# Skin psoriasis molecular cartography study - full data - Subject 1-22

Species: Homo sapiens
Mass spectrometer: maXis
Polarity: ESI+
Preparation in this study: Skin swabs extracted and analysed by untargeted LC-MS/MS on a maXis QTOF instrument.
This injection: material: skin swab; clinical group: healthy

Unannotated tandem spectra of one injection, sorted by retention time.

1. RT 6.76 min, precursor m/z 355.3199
[331.2975,999];[332.3021,469];[355.3247,417];[95.0167,181];[117.0718,168];[163.1464,154];[313.2914,153];[353.2998,143];[199.1504,136];[349.3141,136];[321.2820,134];[129.0703,130];[111.0622,128];[287.0307,128];[314.3049,112];[135.0847,110];[231.1276,102];[76.9973,97]

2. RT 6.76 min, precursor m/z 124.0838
[124.0852,999];[107.0582,92]

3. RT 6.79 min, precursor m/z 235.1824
[235.1801,999];[86.0980,335];[161.0799,137];[164.1148,90];[108.9623,40];[217.0825,27]

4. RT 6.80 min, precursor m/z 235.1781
[235.1814,999];[86.0989,206];[207.1531,102];[87.0971,44]

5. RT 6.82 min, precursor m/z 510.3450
[311.2933,999];[312.2942,399];[510.3411,354];[287.1918,182];[349.0952,174];[163.9808,167];[177.1130,152];[430.3689,147];[101.0659,145];[327.2046,140];[133.0838,135];[241.2587,130];[260.0939,130];[255.2085,127];[229.1506,122];[169.0773,115];[321.1656,105];[218.9128,95]

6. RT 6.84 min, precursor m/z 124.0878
[124.0861,999];[84.9559,34]

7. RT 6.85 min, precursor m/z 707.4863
[707.4908,999];[349.2631,56];[95.0827,48];[479.3830,48];[409.2070,44];[363.2798,41];[439.2276,41];[453.3037,41];[559.3269,38];[224.0645,36];[253.1046,36];[243.1601,34];[263.1524,33];[373.0911,31];[329.2086,30];[199.1420,30];[457.3557,29];[561.2258,29]

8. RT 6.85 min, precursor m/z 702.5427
[415.2348,999];[238.1621,536];[685.5156,500];[184.0780,485];[383.2989,463];[283.1795,441];[644.0091,433];[545.4258,411];[317.1666,404];[294.1515,397];[530.0197,382];[307.1488,375];[513.2092,367];[251.1599,353];[659.3749,353];[167.1075,345];[277.1688,330];[285.2166,330]

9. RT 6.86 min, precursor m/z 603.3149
[603.3155,999];[483.3634,71];[523.4335,55];[239.0857,51];[523.3682,43];[484.3537,39];[105.0687,37];[189.1286,35];[439.3467,35];[114.0903,32];[123.1155,32];[403.2899,31];[247.2035,30];[471.2631,30];[137.0633,29];[153.0925,29];[173.1319,29];[542.3686,29]

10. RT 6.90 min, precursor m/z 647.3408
[647.3423,999];[527.3932,67];[567.4492,47];[528.3915,24];[568.4537,24];[239.0840,16];[265.1054,16];[603.2862,16];[178.1183,14];[459.3254,12];[235.2060,10];[283.2657,10];[451.3332,10];[439.3503,10];[463.2568,10];[608.2872,10];[525.4031,9];[139.1108,9]

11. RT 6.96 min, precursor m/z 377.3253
[377.3213,999];[195.1228,652];[151.0989,463];[133.0867,243];[255.2340,202];[80.9492,195];[89.0548,173];[271.2347,173];[357.0565,164];[375.3168,151];[271.2579,145];[175.0711,132];[362.2978,132];[225.0291,120];[289.2692,117];[357.3020,113];[196.1206,107];[258.8258,101]

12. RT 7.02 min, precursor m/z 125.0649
[124.0871,999];[125.0708,275];[125.0895,218];[125.0306,140];[124.0393,100]

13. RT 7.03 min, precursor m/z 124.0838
[124.0876,999];[124.0336,196];[124.2811,43];[124.2162,39]

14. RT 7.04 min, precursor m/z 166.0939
[166.0973,999];[124.0864,433];[151.0170,103];[159.9666,34]

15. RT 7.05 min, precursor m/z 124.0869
[124.0870,999];[107.0639,39]

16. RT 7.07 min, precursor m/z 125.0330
[84.9640,999];[102.9680,959]

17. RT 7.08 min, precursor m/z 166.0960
[166.0949,999];[125.0745,254];[82.0259,238]

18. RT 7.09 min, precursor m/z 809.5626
[809.5573,999];[485.2527,63];[806.6273,49];[793.5334,32];[184.0717,31];[177.1088,31];[351.0950,30];[807.4767,28];[268.1116,27];[203.1381,27];[377.2075,27];[421.2154,25];[454.2997,25];[365.2317,24];[115.0824,24];[127.1458,24];[288.1885,24];[774.5665,23]

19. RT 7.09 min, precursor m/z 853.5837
[853.5890,999];[850.5741,217];[677.9798,156];[809.0238,134];[509.3342,104];[111.0809,102];[510.2521,102];[117.0862,98];[133.0920,93];[213.1183,90];[579.3082,90];[379.3304,88];[750.9552,88];[239.1392,86];[290.0177,84];[851.3167,82];[473.0657,81];[799.6487,81]

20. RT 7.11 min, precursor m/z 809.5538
[809.5656,999];[485.2614,109];[806.5959,81];[297.0865,78];[168.1106,73];[89.0568,72];[271.1077,69];[254.2599,67];[421.3600,65];[479.2263,65];[415.3112,61];[256.1202,60];[347.1859,60];[111.0801,58];[133.0872,57];[184.0685,56];[217.1409,56];[383.3168,55]

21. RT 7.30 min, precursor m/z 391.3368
[195.1245,999];[151.1010,883];[177.1125,649];[357.3076,519];[133.0814,260]

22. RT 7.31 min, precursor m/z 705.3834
[705.3841,999];[585.4333,97];[625.4927,58];[586.4307,30];[133.0853,27];[239.0839,15];[587.4337,13];[626.4906,13];[283.1169,13];[605.4552,13];[311.3067,12];[89.0564,12];[581.5360,12];[325.2016,11];[302.0307,11];[239.1516,11];[317.2386,10];[176.1111,10]

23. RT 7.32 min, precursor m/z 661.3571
[661.3594,999];[581.4616,114];[542.4184,113];[541.4101,81];[497.3754,60];[199.1311,54];[317.2533,49];[349.2311,47];[272.1726,44];[435.3102,44];[377.2176,42];[543.4052,42];[239.0867,40];[273.1125,40];[583.4561,39];[465.2636,38];[517.3445,38];[241.1536,37]

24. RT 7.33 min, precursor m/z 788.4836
[691.4938,999];[692.4979,443];[693.5179,70];[307.1256,64];[90.0682,61];[355.2292,44];[401.2170,43];[233.1837,42];[785.4689,41];[225.2196,40];[315.0711,40];[673.5095,39];[309.2133,38];[692.4260,38];[242.0032,38];[691.4289,38];[404.2396,37];[327.1998,35]

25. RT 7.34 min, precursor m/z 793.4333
[793.4330,999];[673.4858,85];[692.5009,38];[674.4945,34];[115.0753,26];[81.0720,26];[713.5396,25];[87.0442,25];[714.5432,25];[691.4942,24];[364.1943,23];[694.5073,21];[255.1598,21];[371.2339,21];[691.5343,20];[762.5164,20];[503.3051,20];[184.0744,19]

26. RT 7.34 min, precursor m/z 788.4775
[691.4949,999];[692.4988,442];[201.0265,83];[705.4412,81];[184.0760,80];[227.1247,66];[785.4517,62];[233.1645,56];[330.1537,55];[311.2956,51];[390.2551,49];[786.5475,48];[653.3424,47];[463.2560,46];[786.4812,44];[187.0467,43];[741.4065,43];[231.1302,41]

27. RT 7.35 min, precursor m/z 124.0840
[124.0867,999];[124.0373,175];[123.0872,35];[124.1912,13]

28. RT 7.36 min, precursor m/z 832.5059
[735.5250,999];[736.5402,368];[221.1315,177];[189.0804,174];[189.1212,171];[797.6191,166];[148.0068,161];[723.2990,161];[99.0409,158];[449.2706,158];[735.6498,155];[737.5439,152];[151.1435,150];[288.1003,150];[166.1036,144];[299.1650,144];[177.1119,142];[657.3584,139]

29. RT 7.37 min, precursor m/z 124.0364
[124.0863,999];[124.0353,178];[123.0911,56]

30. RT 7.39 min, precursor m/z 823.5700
[823.5709,999];[820.6236,118];[732.3469,60];[371.2184,57];[115.0746,56];[184.0070,56];[89.0582,50];[215.1593,50];[637.2945,50];[323.1422,46];[727.4328,46];[821.5062,46];[368.2066,45];[117.0945,45];[551.2749,45];[781.5448,44];[821.6503,44];[355.0656,43]

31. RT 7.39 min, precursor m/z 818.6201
[818.6121,999];[89.0619,445];[177.1136,299];[133.0881,217];[305.2415,195];[275.0532,182];[239.1512,179];[783.3669,171];[181.1010,155];[802.6099,155];[547.3727,149];[115.1141,147];[221.1386,138];[529.3019,136];[659.2970,136];[175.1303,133];[391.2074,133];[259.2402,130]

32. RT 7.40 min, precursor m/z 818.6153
[818.6153,999];[505.3238,232];[133.0830,219];[815.4850,217];[624.4316,178];[405.2690,147];[379.1766,139];[549.3854,139];[171.1455,134];[345.1208,129];[496.3145,129];[503.2693,129];[634.9498,129];[273.1714,126];[656.4506,126];[544.2710,124];[572.4145,124];[177.1150,116]

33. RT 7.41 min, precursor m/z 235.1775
[235.1808,999];[86.0975,275]

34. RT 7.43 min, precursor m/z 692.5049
[692.4975,999];[313.3069,95];[377.2266,67];[689.5582,59];[389.9645,56];[115.0807,51];[221.1395,49];[83.0842,48];[427.1066,48];[97.0991,47];[229.1218,47];[680.4073,46];[177.1069,46];[690.0332,45];[357.3425,44];[414.2821,43];[575.4311,43];[665.4351,43]

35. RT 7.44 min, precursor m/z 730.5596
[730.5668,999];[177.1110,211];[133.0846,192];[714.5397,184];[314.2828,129];[173.1380,116];[373.1946,101];[538.3301,98];[211.2493,93];[175.0925,91];[519.3075,91];[648.4807,91];[127.0723,88];[203.1130,85];[291.0916,85];[391.2875,83];[385.2335,81];[667.4925,81]

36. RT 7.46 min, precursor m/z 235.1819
[235.1793,999];[86.0956,191]

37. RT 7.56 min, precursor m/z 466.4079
[449.3809,999];[450.3978,151];[466.4049,146];[177.1075,60];[239.1514,60];[175.0934,52];[133.0845,43];[252.1332,37];[89.0620,33];[117.0951,33];[299.2905,33];[113.1273,32];[337.1898,30];[464.3614,30];[447.2330,30];[147.0994,28];[193.0873,27];[429.3266,26]

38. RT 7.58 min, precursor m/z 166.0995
[166.0966,999];[124.0882,483]

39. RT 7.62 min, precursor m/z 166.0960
[166.0979,999];[124.0892,343];[151.0101,44]

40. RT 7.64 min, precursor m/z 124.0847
[124.0851,999];[95.0614,37]

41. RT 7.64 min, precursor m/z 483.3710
[481.3666,999];[161.1332,811];[137.1345,598];[425.3429,541];[203.0627,524];[121.1053,508];[189.1095,483];[215.1279,434];[238.9505,434];[190.1098,418];[299.0760,409];[467.3603,393];[341.1710,385];[317.2010,377];[295.1888,319];[339.2888,319];[421.2871,311];[287.0959,303]

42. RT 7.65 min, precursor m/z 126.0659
[126.0651,999];[125.0735,575];[126.0875,290];[125.0267,34]

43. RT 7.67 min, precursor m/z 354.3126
[331.3029,999];[332.3059,204];[349.3139,196];[313.2931,101];[147.0842,70];[333.2983,70];[295.2790,61];[95.0136,40];[131.0916,39];[79.0204,35];[117.0769,32];[167.1086,29];[350.3175,29];[101.0432,26];[315.2878,23];[337.2827,23];[267.0915,23];[224.0876,22]

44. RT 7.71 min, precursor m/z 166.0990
[166.0972,999];[124.0842,239];[85.0400,131];[125.0694,67];[125.0979,59]

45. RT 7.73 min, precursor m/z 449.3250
[449.3210,999];[182.0907,159];[430.2678,157];[351.2728,146];[114.9606,135];[107.0821,133];[273.2550,130];[291.2544,125];[447.2918,122];[205.0437,101];[382.3003,96];[259.2506,93];[325.7226,53]

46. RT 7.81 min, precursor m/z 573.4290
[573.4318,999];[196.1416,141];[385.1734,119];[571.0957,92];[251.2284,84];[251.0548,83];[177.1088,80];[571.4500,78];[283.2408,75];[297.2292,72];[334.1721,72];[277.2155,67];[205.1934,66];[425.3307,63];[161.1355,61];[271.2094,59];[328.1940,59];[570.3662,59]

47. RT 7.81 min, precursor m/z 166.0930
[124.0878,999];[151.0110,235]

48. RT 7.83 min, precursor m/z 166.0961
[166.1000,999];[124.0850,432];[125.0778,127];[119.9326,26]

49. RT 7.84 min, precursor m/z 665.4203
[665.4207,999];[663.4045,185];[175.1375,120];[115.0716,110];[391.3124,108];[97.1072,95];[448.3024,88];[323.2542,84];[409.1782,82];[644.5628,79];[407.2919,71];[521.1638,70];[435.3679,66];[168.1130,63];[477.3211,63];[337.2181,61];[363.2596,61];[566.3170,60]

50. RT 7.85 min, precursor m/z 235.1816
[235.1844,999];[164.1016,108];[176.0834,108];[217.0485,85]

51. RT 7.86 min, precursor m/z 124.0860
[124.0871,999];[108.0443,12]

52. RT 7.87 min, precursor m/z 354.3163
[331.3011,999];[354.3179,955];[332.3072,367];[313.2902,281];[131.0889,133];[333.3009,79];[349.3142,68];[79.0234,56];[315.2946,49];[314.3044,47];[167.1856,46];[148.0855,43];[137.1015,41];[271.2387,41];[99.0618,37];[331.2531,37];[97.0453,32];[189.1208,31]

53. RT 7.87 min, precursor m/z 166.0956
[166.0974,999];[124.0819,139];[84.9621,45];[125.0676,29];[151.0029,26]

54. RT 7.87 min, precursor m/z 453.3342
[453.3306,999];[297.1866,213];[105.0733,187];[283.1717,180];[451.2892,180];[450.3382,177];[344.1596,171];[243.2034,168];[437.2829,168];[392.3469,161];[277.2163,155];[261.1174,151];[395.3251,129];[247.1734,126];[313.2175,126];[172.1185,119];[203.1706,119];[307.2177,119]

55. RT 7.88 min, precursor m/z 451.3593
[201.1619,999];[177.1626,896];[203.1856,524];[137.1311,512];[187.1487,508];[391.3387,404];[273.1860,371];[255.2065,367];[175.1486,334];[256.2202,322];[173.1311,318];[179.0748,318];[121.1054,310];[275.1955,289];[136.1205,285];[168.0856,281];[191.1824,281];[393.3437,268]

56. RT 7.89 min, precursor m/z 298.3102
[298.3068,999];[257.2444,278];[169.1011,96]

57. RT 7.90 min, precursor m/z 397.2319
[397.2368,999];[316.0265,366];[97.0637,285];[242.8476,254];[197.0708,223];[395.3712,218];[395.2024,196];[255.1410,178];[395.2696,161];[296.2947,138];[361.3030,62];[123.0380,49]

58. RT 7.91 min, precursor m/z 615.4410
[425.3372,999];[426.3386,246];[341.1921,154];[231.1240,114];[327.1772,111];[184.1016,105];[597.4504,102];[167.1077,101];[116.0914,96];[456.3778,96];[189.1652,92];[233.0730,89];[502.2086,80];[207.0975,79];[408.3381,75];[427.3390,75];[264.0523,73];[324.3266,73]

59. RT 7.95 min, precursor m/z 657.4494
[401.2138,999];[383.2102,785];[227.1293,503];[483.3616,328];[213.1107,315];[189.1113,275];[639.4545,271];[469.3579,245];[245.1354,225];[190.1215,179];[228.1321,168];[470.3693,166];[138.0557,164];[97.0665,157];[349.2624,151];[359.1849,151];[379.3291,151];[624.4602,142]

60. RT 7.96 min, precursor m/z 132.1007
[132.1022,999];[86.0938,345];[100.5108,157]

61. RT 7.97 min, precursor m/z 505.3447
[505.3467,999];[175.1362,90];[173.1471,87];[233.1813,79];[503.3644,75];[462.3582,64];[463.3569,53];[239.2427,50];[308.1288,47];[339.2166,46];[174.1519,42];[111.1141,42];[361.3012,40];[467.3494,39];[439.8386,38];[311.2547,34];[485.3754,34];[503.3096,32]

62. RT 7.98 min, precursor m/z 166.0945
[166.0961,999];[124.0838,87];[125.0655,54];[151.0114,27];[80.9444,25]

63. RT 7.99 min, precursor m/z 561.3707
[561.3748,999];[213.0910,136];[249.1077,129];[558.4041,127];[441.2097,110];[159.0910,108];[353.3162,108];[125.0575,106];[473.3592,104];[161.1316,102];[559.4417,102];[310.3023,92];[378.8260,92];[559.3813,92];[547.4115,90];[162.0950,86];[167.0911,86];[559.5030,83]

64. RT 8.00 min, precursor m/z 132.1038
[132.1030,999];[86.0957,380]

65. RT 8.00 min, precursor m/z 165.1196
[124.0876,999];[109.1008,652];[138.0544,295];[148.0818,287]

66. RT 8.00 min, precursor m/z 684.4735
[133.0858,999];[681.4650,590];[682.0151,473];[117.0949,468];[377.2075,446];[239.1497,441];[213.1127,430];[99.1194,388];[319.1495,377];[428.3803,377];[227.1254,372];[200.0980,361];[125.0602,351];[115.0774,345];[338.3372,324];[506.2650,324];[515.3636,308];[254.2978,303]

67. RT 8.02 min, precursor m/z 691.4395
[691.4340,999];[689.4378,108];[689.4848,79];[506.3607,64];[436.2046,62];[209.0814,54];[95.0803,43];[639.4825,41];[101.0597,38];[186.1205,36];[281.1388,36];[131.0843,35];[233.1741,35];[551.3027,34];[237.1261,34];[245.1391,34];[227.1278,32];[363.3004,32]

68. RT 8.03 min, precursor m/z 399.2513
[399.2545,999];[260.0989,133];[303.2671,118];[296.2984,100];[289.2159,98];[294.2819,95];[186.0702,88];[301.1369,88];[329.1698,83];[381.3257,80];[235.2101,73];[259.0925,70];[273.1418,70];[397.1118,70];[323.1417,61];[379.3160,56];[95.8931,23]

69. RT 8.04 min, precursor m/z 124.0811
[107.0597,999]

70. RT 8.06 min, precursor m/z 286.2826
[125.1347,999];[135.1178,985];[169.0316,970];[219.2083,927];[195.1707,898];[286.2819,883];[103.0722,825];[95.0840,811];[233.2035,811];[173.1540,782];[197.1885,738];[243.2289,579];[143.0703,565];[139.1166,420];[244.1656,376];[284.2894,159]

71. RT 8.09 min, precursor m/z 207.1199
[165.1155,999];[166.1002,329];[125.0696,282]

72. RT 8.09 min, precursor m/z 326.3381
[326.3412,999];[267.2625,592];[285.2784,461];[286.2826,357];[268.2807,266];[195.0629,232];[85.0977,205];[257.2578,198];[195.0997,168];[242.1544,155];[199.1301,138];[216.1005,57];[103.0743,37]

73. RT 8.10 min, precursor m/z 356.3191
[354.3156,999];[331.3002,820];[332.3077,597];[313.2917,288];[131.0940,144];[123.0437,107];[159.1123,96];[333.3100,95];[314.3112,80];[245.2348,76];[331.3420,72];[137.0299,68];[303.2757,68];[95.0145,67];[89.0439,64];[304.2774,60];[255.1255,59];[179.1609,55]

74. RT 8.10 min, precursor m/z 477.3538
[477.3506,999];[475.3361,232];[155.1798,179];[177.0920,163];[441.1328,153];[269.1306,139];[415.3273,129];[107.0848,120];[415.1205,113];[199.1705,106]
